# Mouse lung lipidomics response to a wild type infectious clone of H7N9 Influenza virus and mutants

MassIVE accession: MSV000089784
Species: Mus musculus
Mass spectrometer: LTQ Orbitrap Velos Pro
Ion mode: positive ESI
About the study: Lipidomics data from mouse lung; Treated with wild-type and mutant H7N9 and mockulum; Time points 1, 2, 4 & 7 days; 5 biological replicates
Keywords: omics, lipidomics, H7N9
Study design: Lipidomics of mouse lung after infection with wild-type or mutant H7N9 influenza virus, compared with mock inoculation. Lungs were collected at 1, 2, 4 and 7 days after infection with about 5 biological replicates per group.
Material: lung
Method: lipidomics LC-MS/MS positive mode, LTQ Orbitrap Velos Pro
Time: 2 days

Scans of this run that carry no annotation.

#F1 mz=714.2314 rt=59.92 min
strong (>30%): 266.293 283.352 309.370 430.164 431.254 442.350 573.661 594.871 668.918 695.774 696.772 697.615
medium (5-30%): 223.056 275.346 311.103 343.135 371.151 373.427 394.209 441.238 446.118 487.455 503.274 584.366 591.562 593.091 611.620 651.685

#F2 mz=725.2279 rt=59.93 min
strong (>30%): 364.285 601.627
medium (5-30%): 361.363 362.351 365.269 579.654 600.702 624.467 627.598 666.642 680.471 681.554 682.493 706.709 707.669
weak (<5%): 386.333 441.129 492.544 514.378 519.142 578.831 583.650 584.751 602.356 604.697 644.695 664.666 679.470

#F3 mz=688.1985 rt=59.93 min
strong (>30%): 149.045 221.084 343.015 357.067 359.034 360.029 361.026 362.026 363.024
medium (5-30%): 151.041 222.084 223.080 225.043 226.043 227.039 239.094 287.006 301.058 341.018 342.018 344.016 345.014 355.069 356.071 358.067 431.087 432.087 433.084

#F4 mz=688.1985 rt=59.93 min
strong (>30%): 431.072 432.065 433.040
medium (5-30%): 342.042 342.960 343.977 344.962 355.061 356.035 357.019 358.026 359.072 429.103 430.064 671.602
weak (<5%): 221.032 222.000 223.088 268.934 282.111 283.048 341.049 433.652 447.224 448.125 449.068 655.149 670.897

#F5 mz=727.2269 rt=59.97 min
strong (>30%): 602.593 603.688 629.700 683.579 684.582 709.642
medium (5-30%): 337.344 363.425 365.329 392.033 414.355 482.447 486.455 487.542 563.713 580.647 586.565 587.549 601.676 605.298 607.820 628.745 637.629 666.866 667.752 668.639 681.562 708.748

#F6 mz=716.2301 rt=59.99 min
strong (>30%): 378.376 575.544 698.646
medium (5-30%): 184.135 281.182 283.271 284.280 310.320 327.124 339.349 353.401 364.244 390.354 431.003 592.394 609.331 617.476 618.544 635.505 642.635 653.542 657.363 669.372 672.523 697.859 699.608 700.345
weak (<5%): 240.045

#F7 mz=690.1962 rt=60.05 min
strong (>30%): 149.045 151.041 223.080 227.039 287.006 343.016 344.016 345.013 359.064 361.026 362.026 363.024 364.023
medium (5-30%): 150.044 221.084 222.085 225.043 226.043 241.091 285.009 288.007 289.002 301.060 346.014 357.067 358.067 360.031 365.023

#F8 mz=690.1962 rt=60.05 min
strong (>30%): 431.128 432.113 433.114 434.094 435.085
medium (5-30%): 343.021 344.028 345.013 357.090 358.090 359.092 360.126 430.174 672.771
weak (<5%): 208.921 340.871 342.162 345.987 347.014 355.082 356.124 361.159 429.211 435.746 449.176 657.040 671.649 673.623

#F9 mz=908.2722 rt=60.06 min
strong (>30%): 303.986 305.981 355.070
medium (5-30%): 104.107 146.982 149.044 184.073 206.058 221.083 223.063 225.042 266.999 281.051 285.009 299.062 302.010 306.982 335.217 341.016 357.066 359.029 360.029 654.794
weak (<5%): 130.160 329.263 386.730 428.742 561.785

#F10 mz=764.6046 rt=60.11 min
strong (>30%): 184.054
medium (5-30%): 185.051 186.038
weak (<5%): 491.547 623.594

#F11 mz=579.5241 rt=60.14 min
strong (>30%): 239.191 240.184 265.202 266.194 267.221
medium (5-30%): 121.058 123.157 135.050 136.047 137.028 149.052 150.040 151.061 152.118 165.104 221.206 241.171 247.245 248.184 249.187 313.220 314.269 315.244 321.290 322.277 323.253 504.568 505.534

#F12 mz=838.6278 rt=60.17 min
strong (>30%): 184.000 653.613
medium (5-30%): 654.612 778.606 779.627 780.640 791.664
weak (<5%): 184.862 524.445 554.350 651.572 652.625 655.595 697.586 715.660 740.770 756.587 761.642 777.759 820.705

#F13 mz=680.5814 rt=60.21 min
strong (>30%): 662.604
medium (5-30%): 184.144 379.282 407.676 547.465 575.651 599.546 616.598 617.557 620.642 624.412 634.903 635.693 644.570 645.653 661.868 663.593
weak (<5%): 382.312 383.381 506.245 535.493 549.808 561.395 568.526 593.521 603.745 606.558 638.892

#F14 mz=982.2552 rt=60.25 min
strong (>30%): 281.032 340.978 355.053 371.053 429.102 445.160 519.110
medium (5-30%): 251.039 264.998 266.922 297.104 324.950 415.244 431.339 433.295 444.486 503.246
weak (<5%): 249.004 269.013 298.716 446.059 459.262 514.687 593.096 858.817 894.030 964.281 965.006

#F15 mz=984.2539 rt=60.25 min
strong (>30%): 281.124 283.090 341.079 342.156 343.124 355.191 356.292 371.170 372.165 373.220 429.250 431.201 445.250 446.207 447.218
medium (5-30%): 222.976 249.030 267.077 268.078 282.094 327.060 357.234 417.050 430.172 504.480 505.301 521.333 522.300

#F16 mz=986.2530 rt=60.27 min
strong (>30%): 267.032 280.993 283.045 342.050 343.077 355.146 357.078 358.035 371.115 372.194 373.167 429.047 431.204 432.167 444.935 447.139 449.120 521.208 968.215
medium (5-30%): 251.024 268.983 281.837 344.129 356.134 375.082 430.214 448.157 505.196

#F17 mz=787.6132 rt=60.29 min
strong (>30%): 184.030
medium (5-30%): 185.011 727.567 728.565 769.757
weak (<5%): 185.981 322.276 603.657 604.659 646.714 726.452 768.801

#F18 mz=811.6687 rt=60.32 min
strong (>30%): 183.980 751.593 752.575
medium (5-30%): 627.563 628.590 793.717
weak (<5%): 631.748 670.611 753.670 792.902

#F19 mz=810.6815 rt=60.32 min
strong (>30%): 146.982 184.073 627.531
medium (5-30%): 605.549 751.523
weak (<5%): 95.086 125.000 264.269 265.253 467.253

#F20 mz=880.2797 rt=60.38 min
strong (>30%): 237.079
medium (5-30%): 163.060 238.080 239.076 311.098
weak (<5%): 149.045 223.063 225.045 281.051 299.062 312.098 313.095

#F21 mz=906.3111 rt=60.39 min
strong (>30%): 429.138 824.608 829.256 887.697 888.745
medium (5-30%): 302.078 340.978 355.087 504.413 505.310 506.480 507.497 533.331 560.112 561.385 562.280 605.471 786.816 810.653 821.713 842.781 843.855 844.919 845.736 846.757 847.757 860.563 889.756

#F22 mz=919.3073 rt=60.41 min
strong (>30%): 576.650 757.668 834.778 859.794 861.767 901.856
medium (5-30%): 238.178 537.461 559.565 561.293 575.621 579.928 638.338 663.572 676.928 708.550 712.466 727.761 734.796 817.746 829.053 837.739 839.453 855.963 860.807 873.920 882.810 900.876

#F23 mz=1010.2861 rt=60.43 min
strong (>30%): 281.060 341.110 355.150 371.215 429.169 445.213 992.105
medium (5-30%): 249.055 267.016 297.175 299.210 314.329 324.993 373.012 415.331 431.333 433.375 435.270 446.010 519.282 533.586 598.558 697.731 727.760 728.689 895.544 914.037 950.742

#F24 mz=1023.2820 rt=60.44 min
strong (>30%): 326.278 409.262 475.455 494.348 700.032 723.794 749.201 753.858 766.023 805.879 811.665 834.706 860.864 865.950 909.978 950.010 963.280 964.042 964.685 978.094 1006.067
medium (5-30%): 449.122 545.438 761.456 763.755 819.847 860.055 938.568

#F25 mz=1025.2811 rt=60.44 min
strong (>30%): 333.331 349.294 434.359 613.351 836.879 944.953 962.541 969.700 1006.980
medium (5-30%): 229.121 398.285 493.816 519.164 603.588 685.677 687.621 785.864 841.937 842.979 866.890 966.879 989.361 1007.886

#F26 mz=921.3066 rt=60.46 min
strong (>30%): 785.628 810.613 836.750 902.976 903.717
medium (5-30%): 305.916 311.270 353.294 513.297 534.553 554.600 603.459 611.296 616.676 663.465 673.536 744.541 795.754 805.959 819.632 834.512 839.842 858.713 859.542 861.878 875.708 877.755 885.828

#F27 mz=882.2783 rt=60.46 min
strong (>30%): 237.079 238.079 239.075
medium (5-30%): 163.060 240.076 313.096
weak (<5%): 99.130 106.106 165.056 184.073 210.850 220.087 223.063 225.058 241.070 265.036 299.063 305.979 311.098 312.098 314.098 336.926 365.010 773.462

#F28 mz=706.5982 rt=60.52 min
strong (>30%): 184.032 565.712
medium (5-30%): 392.373 393.386 643.679 661.709 688.762
weak (<5%): 185.023 341.321 342.403 365.307 394.377 468.377 566.933 646.514 670.682 689.618

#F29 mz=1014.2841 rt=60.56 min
strong (>30%): 267.045 429.213 447.010 810.590 871.427 951.946 977.779 996.114 996.841
medium (5-30%): 281.159 283.033 341.065 342.927 357.211 431.450 555.605 713.167 742.762 788.683 819.496 841.700 852.685 857.394 926.085 939.865 941.078 953.807 997.622

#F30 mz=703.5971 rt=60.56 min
strong (>30%): 184.073
medium (5-30%): 339.289 340.292
weak (<5%): 95.086 109.102 125.000 135.117 242.178 266.283 267.288 313.271 314.270 364.261 365.265 502.209
